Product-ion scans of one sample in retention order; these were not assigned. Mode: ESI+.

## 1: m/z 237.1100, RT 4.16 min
strong (>30%): 237.1102
medium (5-30%): 96.0906 121.1031 129.0664 132.0208 138.8755 161.1009 162.9658 172.9829 175.9375 193.0061 194.0942 201.0889 215.0812 218.9922 219.0957 219.1330

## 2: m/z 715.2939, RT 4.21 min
strong (>30%): 337.1167 369.1425
medium (5-30%): 86.0976 255.1249 262.1390 286.1268 292.8818 305.1604 338.1261 367.2051 370.0341 370.1524 494.9077 502.8336 513.0137 539.0339 555.2673 635.3746

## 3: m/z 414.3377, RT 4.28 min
strong (>30%): 414.3398
medium (5-30%): 82.9458 109.0276 125.0031 163.0751 201.1304 227.0254 255.1155 257.0568 283.1152 299.0980 311.1621 322.9659 331.2136 335.0332 345.2043 356.8295 378.1291

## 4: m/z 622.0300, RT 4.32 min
strong (>30%): 622.0292
medium (5-30%): 184.0721 540.0010
weak (<5%): 104.1064 204.9713 210.9090 228.9135 245.9376 288.9881 290.0078 290.9221 309.9512 333.9499 393.9633 415.9695 476.0034 477.9852 558.0164

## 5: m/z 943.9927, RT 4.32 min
strong (>30%): 943.9944
medium (5-30%): 85.0911 123.1063 211.1459 250.9503 262.8979 286.1312 296.8518 305.1674 309.1696 354.0912 505.1827 522.9565 555.1274 576.2385 631.1110 732.9185 777.1351

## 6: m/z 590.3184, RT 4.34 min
strong (>30%): 104.1087 184.0744 266.2474 278.2475 279.2516 396.2813 572.2982 573.3079
medium (5-30%): 125.0034 249.2202 261.2301 266.2174 271.2057 296.2596 348.2707 379.2568 443.1453 572.2536

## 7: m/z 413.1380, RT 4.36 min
strong (>30%): 142.9385
medium (5-30%): 93.0908 144.9342 160.9478 198.1385 203.1451 213.1650 214.1653 219.1373 254.2018 271.2062 313.1379 315.1458 342.2420 351.1714 352.1757 411.2413 413.1405

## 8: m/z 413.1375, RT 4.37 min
strong (>30%): 142.9402
medium (5-30%): 95.0846 109.1033 133.1000 146.1026 160.9511 164.1216 206.1066 213.1626 237.1419 254.2060 285.0573 311.0656 345.1083 351.1555 352.1683 411.2132 413.1351

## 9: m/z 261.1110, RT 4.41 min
strong (>30%): 261.1093
medium (5-30%): 82.9448 93.0703 99.0446 119.9952 162.0870 165.0531 175.1151 185.9824 190.0374 193.0419 200.2054 201.0520 203.1094 224.8788 232.9420 240.1075 254.9646

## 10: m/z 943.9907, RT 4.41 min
strong (>30%): 943.9935
medium (5-30%): 120.0836 175.1070 193.0960 253.2011 256.1147 256.8555 371.8698 373.1634 409.1378 417.0873 607.4113 651.1127 684.6498 734.9954 809.6116 832.5242 888.5469

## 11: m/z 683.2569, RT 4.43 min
strong (>30%): 148.0778 187.0860 190.0892 243.1133 317.1139 333.1463 347.1002 479.1735 511.2046 529.2181 629.2355 666.2769
medium (5-30%): 172.0784 189.0805 191.0797 315.0942 334.1524 647.2403

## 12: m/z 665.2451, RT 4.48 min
strong (>30%): 315.1345 333.1092
medium (5-30%): 162.0861 174.0931 184.0755 187.0879 188.0698 189.0686 241.0863 269.0933 291.1053 315.0983 443.1392 461.1542 528.2009 530.1923 629.2272 665.2407

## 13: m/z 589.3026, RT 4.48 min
strong (>30%): 184.0744 299.1380 333.1817 464.2173 466.2329 589.3051
medium (5-30%): 104.1089 233.0298 297.1229 300.1410 334.1873 346.1908 348.2044 406.2121 450.0773 465.2288 586.2849 587.2802

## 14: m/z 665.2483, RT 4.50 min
strong (>30%): 188.0706 233.0936 315.0962 315.1371 333.1137 334.1157
medium (5-30%): 80.9480 162.0559 189.1026 205.1023 232.0784 316.1391 425.1365 443.1471 511.1997 587.3906 629.2334 649.2774

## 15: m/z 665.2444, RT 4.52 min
strong (>30%): 315.0993 315.1347 333.1124
medium (5-30%): 159.1160 188.0715 193.1006 233.0891 243.1132 291.0945 334.1093 341.1139 343.1278 356.1144 398.1601 443.1480 529.1976 545.1081 571.2434

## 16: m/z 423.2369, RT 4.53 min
strong (>30%): 423.2417
medium (5-30%): 127.0862 169.0959 208.9148 211.0421 225.1239 228.9643 286.1005 289.0037 293.0999 295.1092 299.1963 313.2078 316.9333 370.9203 379.9935 421.1836 421.2270

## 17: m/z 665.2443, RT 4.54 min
strong (>30%): 315.1349
medium (5-30%): 163.0888 186.1227 187.0843 188.0715 224.0878 255.1126 315.1049 316.1264 317.1107 331.0674 333.1106 333.1479 334.1141 525.0078 530.2117 560.0964 565.2149

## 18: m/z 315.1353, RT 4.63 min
strong (>30%): 315.1382
medium (5-30%): 95.0882 119.0885 121.0661 136.0767 176.0953 184.0784 212.1138 219.8838 228.7848 234.0175 236.1248 240.0293 240.1026 243.1133 285.2299 287.1084 303.1966

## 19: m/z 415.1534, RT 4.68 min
strong (>30%): 142.9388 256.2158
medium (5-30%): 144.9366 162.8587 162.9558 164.9855 175.0823 195.1399 250.1504 255.2097 290.1013 354.1788 355.2215 372.1941 377.1629 413.0670 413.2433 415.1485

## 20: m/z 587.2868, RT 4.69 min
strong (>30%): 297.1272 299.1390 344.1777 462.2056 464.2168 585.2733 587.2875
medium (5-30%): 83.0206 159.0801 184.0958 218.9352 238.1095 331.1672 391.9269 404.1931 436.2083 463.2099 550.2260

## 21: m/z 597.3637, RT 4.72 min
strong (>30%): 184.0730 385.3114 561.3433 564.3135 594.3461
medium (5-30%): 104.1049 125.0022 145.1001 246.2481 303.1494 386.3192 391.1912 489.2450 537.2264 539.2494 562.3663 582.3253 584.3374

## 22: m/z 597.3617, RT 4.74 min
strong (>30%): 104.1066 184.0747
medium (5-30%): 102.0543 125.0007 185.0794 221.1387 245.2445 325.1164 375.0308 409.1301 410.1808 434.1833 464.4370 525.9462 533.9394 564.3116 583.2620 594.3439

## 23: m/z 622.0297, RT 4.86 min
strong (>30%): 622.0306
medium (5-30%): 290.9294 393.9682 432.3095 478.0002 540.0093
weak (<5%): 184.0783 190.9799 204.9739 245.9359 247.9278 252.9337 269.9398 287.9467 309.9477 450.3320 475.9950 618.3424

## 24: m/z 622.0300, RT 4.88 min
strong (>30%): 622.0308
medium (5-30%): 540.0006 558.0296
weak (<5%): 135.1233 186.9626 228.9068 245.9372 247.9341 265.9460 311.9456 339.2670 340.2734 349.9690 351.9664 373.9575 393.9664 414.2997 432.3136

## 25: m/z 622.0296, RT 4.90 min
strong (>30%): 622.0303
medium (5-30%): 228.9085 414.2984 540.0089
weak (<5%): 125.9900 184.0772 196.9430 227.9237 229.9275 243.9401 245.9442 246.9161 311.9504 331.9611 393.9665 455.9883 457.9927 558.0192

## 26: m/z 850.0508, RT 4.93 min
strong (>30%): 675.9809 808.0054
medium (5-30%): 120.0801 178.1382 212.9147 471.9551 566.3149 583.9674 630.1920 687.0557 761.3654 809.0212 824.0452 830.3003 846.2803 846.9544 847.7297 850.0549

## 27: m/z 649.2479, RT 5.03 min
strong (>30%): 299.1386 427.1483 475.3362
medium (5-30%): 135.1205 156.9925 168.0861 254.1132 284.1561 320.1738 333.1189 350.1782 382.3189 417.3392 426.2743 445.1574 470.2356 514.2126 649.2481

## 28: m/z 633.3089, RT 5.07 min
strong (>30%): 281.2452 345.1452 457.2701 626.6954 633.3021
medium (5-30%): 84.0796 115.9597 129.1018 133.0894 172.1298 199.0209 228.0870 295.1163 299.1457 379.2688 401.3364 506.1467 631.2385

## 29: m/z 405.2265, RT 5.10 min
strong (>30%): 405.2260
medium (5-30%): 80.9498 81.0330 84.0520 115.0371 127.0787 161.0958 195.1005 219.0951 274.9509 288.9876 291.2119 292.1068 355.0927 365.1626 372.2819 385.1641 403.1979

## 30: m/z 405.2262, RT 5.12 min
strong (>30%): 405.2253
medium (5-30%): 105.0698 180.1079 181.0834 181.1268 258.1160 280.1745 292.0821 295.1331 309.1862 313.0663 315.9501 353.2507 371.0885 403.0812 403.1284 403.2188
weak (<5%): 177.0620

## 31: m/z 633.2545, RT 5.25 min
strong (>30%): 299.1388 633.2580
medium (5-30%): 148.0053 193.0881 225.1040 239.1227 253.1270 255.1084 271.1463 282.1160 283.1075 300.1440 327.1324 328.1905 338.2010 455.2081 468.1366 628.7545

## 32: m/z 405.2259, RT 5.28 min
strong (>30%): 405.2251
medium (5-30%): 95.0752 99.0863 119.0858 133.0871 149.0580 161.0943 162.0254 199.0082 223.1022 237.1844 344.1078 346.1924 363.0233 384.1501 390.1602 390.2314 403.2103

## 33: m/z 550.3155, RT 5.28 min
strong (>30%): 184.0755 550.3125
medium (5-30%): 113.9654 115.9589 175.1114 185.0821 251.1195 267.9563 316.8679 374.2812 475.8897 484.6802 498.4963 502.2819 507.8165 520.1340 537.5104 545.9697

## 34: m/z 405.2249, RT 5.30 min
strong (>30%): 405.2256
medium (5-30%): 209.0778 319.6577 403.2236
weak (<5%): 105.0677 123.1197 127.0804 127.8777 129.0637 173.0917 175.1171 177.0306 216.0350 221.1147 325.2391 335.2491 345.1752 403.3185

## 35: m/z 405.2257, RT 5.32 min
strong (>30%): 405.2271
medium (5-30%): 94.0724 95.0512 131.0054 142.9523 209.0826 307.1009 371.2555 403.2233
weak (<5%): 91.8649 105.0690 122.0254 124.0461 153.0604 189.1643 206.1350 210.1009 225.1151

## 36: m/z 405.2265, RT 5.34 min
strong (>30%): 405.2250
medium (5-30%): 109.0254 135.0805 138.9729 151.1119 190.9771 212.1335 220.9858 232.9000 245.1974 285.0327 327.1147 345.1699 385.2013 385.3186 397.1016 403.2161
weak (<5%): 288.9346

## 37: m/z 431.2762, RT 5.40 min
strong (>30%): 429.2248 431.2795
medium (5-30%): 99.0783 130.0542 131.0923 211.9925 250.9863 267.0593 307.1700 335.1508 362.9403 414.2224
weak (<5%): 247.1290 261.7100 275.1262 354.0189 371.1103 418.1037

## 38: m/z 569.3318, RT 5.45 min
strong (>30%): 184.0723 357.2811
medium (5-30%): 137.1398 141.0670 155.0786 177.1265 193.1121 201.1638 261.1871 283.1072 339.2659 358.2817 469.3217 491.4099 494.5914 533.3150 540.1497 566.3360

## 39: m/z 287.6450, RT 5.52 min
strong (>30%): 95.0905 117.0742 125.0005 145.0533 145.1010 170.9579 174.0192 174.9960 180.9559 184.0038 184.0766 206.1601 223.1394 231.9646 254.1438 258.1139 265.1106 279.1377

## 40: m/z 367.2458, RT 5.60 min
strong (>30%): 367.2470
medium (5-30%): 365.2287
weak (<5%): 81.0718 95.0883 101.0577 107.0475 121.0671 151.1121 175.0890 184.0756 185.0908 207.1048 239.1274 253.0409 267.1624 311.2711 314.2160 333.2086

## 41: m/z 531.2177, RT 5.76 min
strong (>30%): 104.1074 184.0741
medium (5-30%): 125.0007 166.0617 258.1110 310.1876 355.1881 529.3723
weak (<5%): 101.0575 219.1070 233.1600 267.1956 301.1674 309.1794 316.0865 356.1890 445.9465 495.6733

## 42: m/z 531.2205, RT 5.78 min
strong (>30%): 104.1064 184.0748 531.2201
medium (5-30%): 105.0345 125.0039 144.0691 176.1057 227.9538 237.9809 240.1018 245.1414 323.0443 351.2600 355.1892 373.1623 507.9752 529.3139 529.3482

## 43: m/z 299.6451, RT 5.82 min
strong (>30%): 91.0536 104.1081 109.1035 118.9203 131.0810 143.0852 146.0699 151.0061 155.0904 158.1195 162.9473 177.0277 180.9572 198.9655 202.0201 227.0079 291.1534 292.1168

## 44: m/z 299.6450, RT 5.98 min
strong (>30%): 92.0610 111.0884 129.0703 132.0879 135.1171 136.9185 145.1010 155.0834 159.0844 161.1329 184.0698 195.1227 198.9676 202.1504 222.0656 290.1390 291.1432 292.1516

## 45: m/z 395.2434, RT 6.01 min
strong (>30%): 259.1694
medium (5-30%): 203.1078 260.1717
weak (<5%): 175.1106 188.0851 393.2261

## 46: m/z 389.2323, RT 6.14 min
strong (>30%): 387.2174 389.2275
medium (5-30%): 81.0714 110.1016 121.0624 169.0571 170.1128 195.0737 206.0292 215.1115 220.1676 226.1558 251.1408 264.9107 290.2567 312.9279 370.9512
weak (<5%): 149.0095

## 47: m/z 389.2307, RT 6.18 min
strong (>30%): 387.2140
medium (5-30%): 81.0669 111.1138 125.0588 143.0842 147.1112 149.0258 151.0720 155.1121 195.0653 211.1052 228.1871 321.1920 332.9909 334.1363 359.2348 382.0263 387.2891

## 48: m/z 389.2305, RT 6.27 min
strong (>30%): 387.2722 389.2281
medium (5-30%): 113.1003 145.0996 163.1148 175.0707 205.1258 214.0649 217.0815 236.1698 249.0192 255.1743 282.2476 381.2608 387.2103
weak (<5%): 155.0697 171.0681 333.1205

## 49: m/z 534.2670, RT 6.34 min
strong (>30%): 177.9998 459.2430 534.2661
medium (5-30%): 122.0279 153.9984 177.0341 195.0267 223.0229 306.2419 307.2540 340.2258 363.2644 394.9924 458.2056 460.2466 471.9933 475.1352 531.3207

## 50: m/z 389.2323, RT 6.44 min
strong (>30%): 389.2316
medium (5-30%): 85.0629 123.0812 149.0411 164.0771 213.1633 232.8961 239.1884 249.1935 261.1788 303.1283 337.2445 343.2313 369.2811 370.2809 387.2162 387.2299 387.2906

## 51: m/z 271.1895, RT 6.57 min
strong (>30%): 271.1910
medium (5-30%): 83.0845 95.0151 98.9771 140.1426 154.9425 155.1405 167.0883 169.1619 191.0224 197.0829 222.0428 230.1051 235.0412 239.1316 239.9708 256.2706 265.1352

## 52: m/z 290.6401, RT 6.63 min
strong (>30%): 104.1105 107.0858 112.9921 155.0398 162.9450 180.9579 185.0809 187.0705 192.9657 203.1073 224.1044 228.9787 240.1089 247.0903 254.9973 265.1208 275.1722 282.8876

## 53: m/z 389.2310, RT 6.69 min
strong (>30%): 387.2173 389.2349
medium (5-30%): 94.0761 164.8681 265.1457 304.9080 321.0358
weak (<5%): 115.0382 193.0401 197.1331 203.1106 224.1015 272.8650 303.2882 327.2213 337.2253 341.2182 352.2575

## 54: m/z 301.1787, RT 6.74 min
strong (>30%): 301.1787
medium (5-30%): 97.0556 105.1451 114.1422 133.0627 185.1323 189.1257 195.1383 217.9017 227.1823 230.0420 251.1217 255.1773 261.0687 267.1589 282.2994 283.0865 287.1576

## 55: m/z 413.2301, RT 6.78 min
strong (>30%): 119.0878 413.2287
medium (5-30%): 81.0693 142.0945 149.1386 157.1035 159.0979 193.1232 209.1111 211.1076 264.8373 266.1592 325.1605 335.0363 344.1527 389.8377 407.2364 411.3485

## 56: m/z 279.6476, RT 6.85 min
strong (>30%): 86.0966 124.9996 136.9339 184.0748 240.1001
medium (5-30%): 104.1085 112.9912 118.9204 147.0452 153.0233 154.9429 162.9497 165.0173 166.0620 166.0838 180.9591 181.0261 276.0459

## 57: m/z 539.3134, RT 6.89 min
strong (>30%): 184.0742
medium (5-30%): 86.0960 124.9999 146.9826 308.2605 337.2746 483.2501
weak (<5%): 104.1066 153.9995 178.0031 461.2518 539.3124

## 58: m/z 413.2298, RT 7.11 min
strong (>30%): 413.2327
medium (5-30%): 104.1024 111.0445 121.0257 127.0532 131.0843 150.0624 173.0550 252.1816 277.1547 277.1942 293.1862 335.2110 349.1316 375.9250 376.2550 411.2201 411.2680

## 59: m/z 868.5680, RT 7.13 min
strong (>30%): 146.9824 459.2490 518.3239
medium (5-30%): 86.0973 184.0743 313.2745 314.2758 460.2541 496.3461 519.3250 520.3289
weak (<5%): 104.1076 461.2543

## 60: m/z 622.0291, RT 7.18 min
strong (>30%): 622.0305
medium (5-30%): 184.0763 245.9364 351.9606 413.9859 455.9951 540.0126 558.0119
weak (<5%): 124.0823 145.0121 183.9588 210.9689 232.9078 272.9477 349.2428 438.2322 449.7025 477.9865

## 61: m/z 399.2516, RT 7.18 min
strong (>30%): 296.2960 397.2368 399.2519
medium (5-30%): 85.0274 157.0855 165.1317 184.0763 257.1113 297.3017 319.1081 327.1993 340.2451 357.2036 397.3389
weak (<5%): 143.0453 211.0391 284.0756 319.9374

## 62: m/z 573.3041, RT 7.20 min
strong (>30%): 184.0744 313.2740
medium (5-30%): 155.0127 314.2772 315.2802 538.3182 555.2900 570.3475
weak (<5%): 123.0808 296.2158 373.2371 393.2397 401.2820 449.1192 487.2623 537.2750 556.3022 571.3628

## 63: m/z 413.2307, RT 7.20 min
strong (>30%): 413.2366
medium (5-30%): 91.0551 102.0916 119.0876 142.9969 171.1174 173.0319 245.1492 265.2194 307.1987 334.1773 337.1940 351.1844 357.2450 370.1915 378.6928 410.7784 411.2067

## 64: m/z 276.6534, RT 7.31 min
strong (>30%): 95.0886 104.1086 112.9927 140.9902 154.9381 160.9136 162.9480 184.0732 226.0159 259.1444
medium (5-30%): 86.0977 109.0989 135.9255 149.0119 180.9555 185.0745 239.2483 274.2863

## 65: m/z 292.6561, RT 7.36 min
strong (>30%): 79.0562 86.0965 104.1090 118.9203 124.9992 131.0042 136.9325 158.0415 162.9476 184.0728 240.1035 284.1559
medium (5-30%): 81.0689 105.1127 139.0308 240.0524 248.8863 260.2252

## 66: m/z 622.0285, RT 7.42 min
strong (>30%): 622.0261
medium (5-30%): 104.1074 184.0782 228.9144 229.9220 411.9785 475.9937 477.9880 540.0069 558.0472 620.2797
weak (<5%): 219.9985 221.1140 227.9309 283.0114 457.0218 519.6185 620.4345

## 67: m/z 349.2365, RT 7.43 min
strong (>30%): 349.2388
medium (5-30%): 79.0527 86.1001 105.0738 107.0872 123.0367 128.0585 145.0862 165.1271 171.1142 203.1400 249.1882 287.8375 303.1713 323.8998 333.2309 347.2169 347.2633

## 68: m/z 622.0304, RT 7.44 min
strong (>30%): 622.0305
medium (5-30%): 104.1084 167.9398 184.0730 229.9232 240.1391 249.9001 283.0198 291.9405 393.9702 413.9717 477.9917 540.0057 558.0108 572.3029 582.4097 613.3749 619.3976

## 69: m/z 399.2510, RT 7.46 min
strong (>30%): 397.2404 399.2549
medium (5-30%): 79.0593 85.0298 93.0662 151.1088 168.0758 184.0746 264.2632 271.1895 279.1200 292.1298 333.1671 359.9362 379.3144 382.2982 387.7102 397.0593

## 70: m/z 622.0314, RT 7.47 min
strong (>30%): 622.0308
medium (5-30%): 104.1085 210.9223 225.9949 265.0139 289.9448 309.9512 339.2165 339.2938 349.9620 364.2961 369.2033 393.9744 477.9961 558.0338
weak (<5%): 228.9142 331.9617 407.2179

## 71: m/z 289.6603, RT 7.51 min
strong (>30%): 97.1001 136.9328 184.0748 240.1048 256.0045 270.9693 274.0106
medium (5-30%): 86.0967 144.0001 180.1419 181.0255 184.0425 202.9643 217.0392 226.9368 227.1593 263.8683 277.3357

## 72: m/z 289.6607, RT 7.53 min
strong (>30%): 109.0997 184.0743 237.9996 240.1003 252.9629 256.0077 272.9962 274.0028
medium (5-30%): 147.9767 162.9488 185.0085 204.9332 213.0493 214.9427 235.9993 239.9933 281.1609 288.1488

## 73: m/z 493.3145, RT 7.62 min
strong (>30%): 184.0750 493.3131
medium (5-30%): 104.1080 124.9999
weak (<5%): 140.0673 152.0635 155.0678 185.0748 186.0862 241.2184 249.1617 313.2684 349.2384 364.1888 409.3070 454.1334 479.3356 491.3339

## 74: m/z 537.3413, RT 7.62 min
strong (>30%): 537.3450
medium (5-30%): 159.1221 184.0737 535.3203
weak (<5%): 121.1071 151.1082 185.1340 194.8831 213.9520 222.1163 316.1911 317.1747 321.1218 345.6613 351.2811 358.9052 419.2101 450.8106

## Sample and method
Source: Homo sapiens
Acquired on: maXis 4G
Preparation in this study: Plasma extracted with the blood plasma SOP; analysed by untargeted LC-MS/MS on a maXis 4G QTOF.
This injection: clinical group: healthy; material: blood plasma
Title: Nobel twin study blood plasma
Tags: blood, serum, twins, NAFLD, Cirrhosis
